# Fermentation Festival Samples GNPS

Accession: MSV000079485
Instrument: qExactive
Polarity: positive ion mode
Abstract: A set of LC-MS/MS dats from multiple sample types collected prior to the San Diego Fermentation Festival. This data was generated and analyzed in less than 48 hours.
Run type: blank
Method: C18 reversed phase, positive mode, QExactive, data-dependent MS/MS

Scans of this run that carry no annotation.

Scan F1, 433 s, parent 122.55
-----
119.0775 100.00
-----

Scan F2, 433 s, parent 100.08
-----
100.0761 100.00
100.1125 4.95
-----

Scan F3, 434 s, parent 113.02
-----
113.0233 11.10
113.0598 100.00
113.0712 74.07
113.0964 65.67
-----

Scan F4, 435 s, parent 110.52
-----
102.9563 100.00
107.9508 43.88
-----

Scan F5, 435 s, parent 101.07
-----
101.0607 23.46
101.0714 100.00
101.0794 61.33
101.1076 2.64
101.1161 2.98
-----

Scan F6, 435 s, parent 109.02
-----
109.0653 26.73
109.0763 100.00
109.0845 15.91
109.1013 44.38
-----

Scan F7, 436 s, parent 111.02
-----
102.9566 100.00
106.0153 49.59
-----

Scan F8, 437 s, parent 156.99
-----
115.9643 100.00
133.9749 18.36
139.1118 3.58
-----

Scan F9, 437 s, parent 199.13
-----
100.0762 44.29
111.1172 69.19
168.9328 3.78
181.1216 4.92
199.1304 100.00
-----

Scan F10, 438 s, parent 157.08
-----
115.9643 100.00
116.9719 2.04
133.9747 16.58
139.1119 4.59
157.0834 94.87
-----

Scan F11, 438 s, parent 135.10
-----
107.0492 25.72
107.0858 100.00
135.1011 7.19
-----

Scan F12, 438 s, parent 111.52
-----
100.9572 100.00
102.9566 93.69
104.9521 76.88
106.0154 57.49
-----

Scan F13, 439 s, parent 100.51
-----
100.0761 100.00
100.1125 5.64
100.9575 1.02
-----

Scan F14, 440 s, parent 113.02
-----
109.2335 100.00
-----

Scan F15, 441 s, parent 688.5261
-----
107.0857 8.44
109.1017 15.09
121.1012 20.69
135.1168 20.50
149.1322 10.35
266.2834 18.81
311.2580 19.15
325.2736 100.00
339.2888 31.81
364.2600 23.23
-----

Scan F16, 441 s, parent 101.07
-----
101.0607 34.23
101.0714 100.00
101.0794 56.84
-----

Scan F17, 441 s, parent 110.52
-----
102.9569 100.00
107.9508 27.55
-----

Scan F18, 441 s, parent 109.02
-----
109.0652 23.86
109.0764 100.00
109.0844 12.73
109.1015 45.04
-----

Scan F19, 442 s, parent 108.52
-----
108.0810 100.00
-----

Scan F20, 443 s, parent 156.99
-----
115.9643 100.00
133.9746 19.40
-----

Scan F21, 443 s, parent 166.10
-----
115.9642 7.32
124.0870 100.00
125.0710 9.12
142.9667 10.22
148.1120 8.64
166.0974 42.68
-----

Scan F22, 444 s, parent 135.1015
-----
105.0700 5.79
107.0496 21.37
107.0858 100.00
-----

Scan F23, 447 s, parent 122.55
-----
122.0608 7.79
122.0711 9.51
122.0965 100.00
123.0441 27.29
-----

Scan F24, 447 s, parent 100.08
-----
100.0761 100.00
100.1124 6.02
-----

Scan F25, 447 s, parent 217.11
-----
111.0443 55.04
129.0701 13.72
155.0701 100.00
173.0809 79.27
190.7999 5.76
199.0951 8.73
-----

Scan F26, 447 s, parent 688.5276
-----
107.0856 9.25
109.1015 12.32
121.1015 19.87
135.1168 21.08
149.1326 12.46
266.2836 22.50
311.2577 28.05
325.2732 100.00
339.2892 37.94
364.2607 23.06
-----

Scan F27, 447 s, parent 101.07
-----
101.0609 27.32
101.0714 100.00
101.0794 63.57
101.1078 3.78
101.1153 2.60
-----

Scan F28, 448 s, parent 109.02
-----
109.0654 23.38
109.0765 100.00
109.0844 15.43
109.1013 43.24
-----

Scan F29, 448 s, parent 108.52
-----
101.5161 96.36
101.7465 100.00
-----

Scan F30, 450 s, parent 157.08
-----
115.9643 100.00
133.9745 17.55
139.1116 3.37
157.0836 66.89
-----
